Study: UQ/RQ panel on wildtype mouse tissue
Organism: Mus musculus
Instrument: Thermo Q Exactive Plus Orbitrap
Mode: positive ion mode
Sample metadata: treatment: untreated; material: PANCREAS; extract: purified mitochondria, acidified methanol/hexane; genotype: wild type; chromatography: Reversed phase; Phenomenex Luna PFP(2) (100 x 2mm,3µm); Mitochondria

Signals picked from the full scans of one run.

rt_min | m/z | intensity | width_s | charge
1.67 | 813.534 | 1.3e5 | 1 | -
1.68 | 790.565 | 7.3e5 | 18 | -
1.70 | 813.547 | 1.3e5 | 2 | -
1.79 | 874.484 | 1.0e5 | 138 | -
1.80 | 816.677 | 8.6e4 | 6 | 1
1.80 | 838.555 | 5.3e5 | 2 | -
1.84 | 813.533 | 1.4e5 | 10 | -
1.90 | 812.526 | 2.8e5 | 7 | -
1.90 | 813.547 | 1.4e5 | 3 | -
1.91 | 838.536 | 5.7e5 | 7 | -
1.91 | 813.532 | 1.4e5 | 3 | -
1.96 | 816.651 | 1.3e5 | 2 | -
1.97 | 790.610 | 7.2e5 | 2 | -
1.97 | 615.468 | 1.5e5 | 3 | 1
1.97 | 834.618 | 1.0e5 | 4 | -
1.98 | 839.638 | 1.2e5 | 5 | -
2.04 | 813.530 | 1.3e5 | 9 | -
2.04 | 812.547 | 2.6e5 | 13 | -
2.07 | 838.555 | 5.5e5 | 10 | -
2.10 | 790.566 | 6.7e5 | 8 | -
2.16 | 812.595 | 3.4e5 | 1 | -
2.19 | 814.648 | 2.9e5 | 9 | 1
2.19 | 721.594 | 9.9e4 | 10 | -
2.19 | 902.748 | 8.9e4 | 10 | -
2.19 | 807.570 | 3.5e5 | 5 | -
2.19 | 838.632 | 3.0e5 | 4 | -
2.19 | 774.605 | 1.6e5 | 35 | 1
2.19 | 790.612 | 9.5e5 | 8 | -
2.19 | 926.756 | 1.5e5 | 9 | -
2.19 | 796.574 | 1.4e5 | 1 | 1
2.20 | 758.570 | 3.4e6 | 11 | 1
2.20 | 760.584 | 2.8e6 | 22 | 1
2.20 | 734.570 | 1.7e6 | 22 | -
2.20 | 808.582 | 5.9e5 | 6 | -
2.20 | 768.557 | 4.5e5 | 58 | 1
2.20 | 720.589 | 2.2e5 | 10 | -
2.20 | 830.565 | 2.0e5 | 4 | -
2.20 | 748.609 | 2.0e5 | 10 | -
2.20 | 816.658 | 1.8e5 | 2 | -
2.20 | 770.581 | 1.5e5 | 6 | -
2.20 | 798.527 | 9.4e4 | 3 | -
2.20 | 948.741 | 9.0e4 | 4 | -
2.20 | 810.597 | 5.4e6 | 4 | 1
2.20 | 784.583 | 3.9e6 | 5 | 1
2.20 | 782.567 | 2.2e6 | 5 | 1
2.20 | 780.551 | 1.9e6 | 4 | 1
2.20 | 756.552 | 9.6e5 | 4 | 1
2.20 | 812.616 | 8.0e5 | 4 | -
2.20 | 667.499 | 5.1e5 | 4 | 1
2.20 | 804.549 | 3.7e5 | 4 | 1
2.20 | 860.630 | 2.3e5 | 4 | 1
2.20 | 839.632 | 2.3e5 | 6 | -
2.20 | 832.582 | 2.2e5 | 4 | 1
2.20 | 834.609 | 2.1e5 | 6 | 1
2.20 | 818.588 | 1.1e5 | 199 | -
2.20 | 826.571 | 2.9e5 | 4 | 1
2.20 | 923.727 | 1.6e5 | 4 | -
2.20 | 800.549 | 1.4e5 | 4 | -
2.20 | 742.571 | 1.4e5 | 4 | 1
2.20 | 831.568 | 1.2e5 | 4 | -
2.20 | 874.727 | 1.0e5 | 8 | -
2.21 | 644.485 | 1.3e5 | 4 | 1
2.21 | 603.455 | 1.3e5 | 4 | -
2.21 | 796.590 | 1.5e5 | 7 | -
2.21 | 878.587 | 1.0e5 | 7 | -
2.21 | 806.566 | 7.6e5 | 5 | -
2.21 | 735.573 | 7.5e5 | 22 | 1
2.21 | 791.571 | 3.2e5 | 5 | -
2.21 | 809.587 | 2.6e5 | 7 | -
2.21 | 922.723 | 2.6e5 | 4 | -
2.21 | 828.558 | 9.8e4 | 4 | -
2.21 | 746.602 | 5.0e5 | 22 | 1
2.21 | 927.760 | 9.7e4 | 9 | -
2.21 | 856.590 | 8.5e4 | 5 | -
2.22 | 817.662 | 8.9e4 | 9 | -
2.29 | 812.547 | 2.5e5 | 2 | -
2.29 | 813.532 | 1.3e5 | 6 | -
2.41 | 839.560 | 1.5e5 | 21 | -
2.42 | 812.527 | 2.8e5 | 15 | 1
2.43 | 790.566 | 6.9e5 | 17 | -
2.45 | 838.537 | 5.9e5 | 16 | -
2.47 | 791.552 | 3.8e5 | 21 | -
2.54 | 812.546 | 2.5e5 | 3 | -
2.61 | 817.660 | 9.0e4 | 10 | -
2.62 | 815.648 | 1.3e5 | 6 | -
2.63 | 835.612 | 8.1e4 | 9 | -
2.64 | 927.759 | 9.5e4 | 10 | -
2.64 | 839.633 | 1.9e5 | 9 | -
2.64 | 902.748 | 9.0e4 | 11 | -
2.64 | 780.552 | 8.2e5 | 8 | 1
2.64 | 619.499 | 6.5e5 | 5 | -
2.64 | 860.640 | 8.4e4 | 1 | 1
2.64 | 810.598 | 2.6e6 | 7 | 1
2.64 | 834.611 | 1.6e5 | 10 | -
2.64 | 804.547 | 1.4e5 | 8 | 1
2.64 | 830.564 | 9.3e4 | 7 | 1
2.65 | 812.621 | 4.3e5 | 2 | -
2.65 | 756.552 | 4.2e5 | 5 | 1
2.65 | 806.566 | 4.2e5 | 8 | -
2.65 | 816.655 | 2.1e5 | 8 | -
2.65 | 826.572 | 1.5e5 | 5 | 1
2.65 | 832.584 | 1.0e5 | 8 | 1
2.65 | 838.632 | 2.8e5 | 5 | -
2.65 | 922.723 | 1.1e5 | 5 | -
2.65 | 900.740 | 4.9e5 | 12 | -
2.65 | 620.505 | 2.7e5 | 5 | -
2.66 | 807.570 | 2.0e5 | 9 | -
2.71 | 813.550 | 1.2e5 | 8 | -
2.74 | 791.549 | 3.4e5 | 6 | -
2.74 | 812.546 | 2.5e5 | 6 | -
2.75 | 790.569 | 6.3e5 | 2 | -
2.75 | 813.529 | 1.3e5 | 5 | -
2.77 | 838.552 | 5.7e5 | 26 | 1
2.80 | 813.551 | 1.3e5 | 3 | -
2.81 | 791.573 | 3.0e5 | 8 | -
2.81 | 815.662 | 9.7e4 | 1 | -
2.84 | 790.613 | 9.9e5 | 4 | -
2.86 | 809.586 | 2.4e5 | 9 | -
2.86 | 787.599 | 2.3e5 | 11 | -
2.87 | 783.571 | 1.0e6 | 6 | -
2.87 | 808.582 | 5.5e5 | 8 | -
2.87 | 874.727 | 1.0e5 | 12 | 1
2.87 | 802.541 | 8.3e4 | 4 | -
2.87 | 806.566 | 9.1e5 | 6 | -
2.87 | 672.533 | 3.1e5 | 6 | 1
2.87 | 901.743 | 2.9e5 | 13 | -
2.87 | 816.657 | 1.9e5 | 10 | -
2.87 | 800.550 | 1.9e5 | 5 | -
2.87 | 827.573 | 1.7e5 | 6 | -
2.87 | 926.756 | 1.6e5 | 11 | -
2.87 | 796.591 | 1.5e5 | 6 | -
2.87 | 630.497 | 1.2e5 | 5 | -
2.87 | 828.559 | 1.2e5 | 5 | 1
2.88 | 804.549 | 3.2e5 | 5 | 1
2.88 | 830.565 | 1.9e5 | 5 | 1
2.88 | 770.587 | 1.5e5 | 6 | -
2.88 | 796.575 | 1.4e5 | 3 | -
2.88 | 878.587 | 9.2e4 | 10 | -
2.88 | 810.597 | 6.7e6 | 6 | -
2.88 | 780.552 | 1.9e6 | 6 | -
2.88 | 756.552 | 1.0e6 | 5 | -
2.88 | 812.614 | 9.5e5 | 6 | -
2.88 | 786.594 | 8.1e5 | 9 | -
2.88 | 922.722 | 3.0e5 | 6 | 1
2.88 | 742.572 | 1.4e5 | 6 | 1
2.88 | 835.610 | 1.1e5 | 8 | -
2.88 | 671.531 | 6.6e5 | 6 | -
2.88 | 826.571 | 3.2e5 | 5 | -
2.88 | 813.601 | 1.8e5 | 3 | -
2.88 | 861.626 | 1.4e5 | 5 | -
2.88 | 721.595 | 9.1e4 | 12 | -
2.88 | 801.552 | 8.1e4 | 5 | -
2.88 | 648.515 | 9.6e4 | 6 | 1
2.89 | 765.613 | 1.2e5 | 26 | -
2.89 | 948.741 | 9.5e4 | 6 | 1
2.89 | 784.583 | 4.8e6 | 6 | 1
2.89 | 811.601 | 3.3e6 | 6 | -
2.89 | 782.567 | 2.2e6 | 6 | -
2.89 | 757.555 | 4.5e5 | 6 | -
2.89 | 807.569 | 4.3e5 | 6 | -
2.89 | 838.633 | 3.4e5 | 6 | 1
2.89 | 856.588 | 1.0e5 | 6 | 1
2.89 | 781.555 | 8.7e5 | 5 | -
2.89 | 860.628 | 2.5e5 | 5 | -
2.89 | 832.582 | 2.4e5 | 6 | 1
2.89 | 834.607 | 2.3e5 | 8 | -
2.89 | 798.527 | 9.6e4 | 4 | -
2.89 | 818.578 | 9.4e4 | 2 | -
2.91 | 814.645 | 3.1e5 | 11 | -
2.92 | 815.654 | 1.1e5 | 6 | -
2.92 | 796.589 | 1.0e5 | 3 | -
2.93 | 790.613 | 9.5e5 | 4 | -
2.95 | 813.551 | 1.1e5 | 2 | -
2.97 | 812.549 | 2.4e5 | 2 | -
3.01 | 839.557 | 1.4e5 | 6 | -
3.21 | 814.668 | 9.7e4 | 16 | -
3.23 | 839.562 | 1.5e5 | 17 | -
3.45 | 839.563 | 1.4e5 | 11 | -
3.58 | 814.668 | 8.8e4 | 4 | -
3.83 | 791.552 | 3.7e5 | 56 | -
3.83 | 839.560 | 1.8e5 | 6 | -
3.83 | 813.540 | 1.5e5 | 64 | 1
3.87 | 840.568 | 4.9e5 | 208 | 1
3.92 | 675.569 | 8.9e4 | 3 | 1
3.93 | 810.598 | 4.2e6 | 8 | 1
3.93 | 784.584 | 4.2e6 | 8 | 1
3.93 | 782.568 | 1.5e6 | 8 | 1
3.93 | 838.633 | 7.3e5 | 8 | -
3.93 | 780.553 | 7.2e5 | 8 | 1
3.93 | 806.566 | 5.9e5 | 8 | 1
3.93 | 808.582 | 5.5e5 | 10 | 1
3.93 | 834.603 | 5.0e5 | 11 | 1
3.93 | 756.552 | 4.8e5 | 5 | 1
3.93 | 922.722 | 2.0e5 | 8 | 1
3.93 | 832.581 | 1.8e5 | 8 | 1
3.93 | 826.568 | 1.6e5 | 8 | 1
3.93 | 804.543 | 1.3e5 | 5 | 1
3.93 | 864.660 | 1.1e5 | 10 | 1
3.93 | 860.631 | 1.1e5 | 5 | -
3.93 | 742.574 | 9.4e4 | 8 | 1
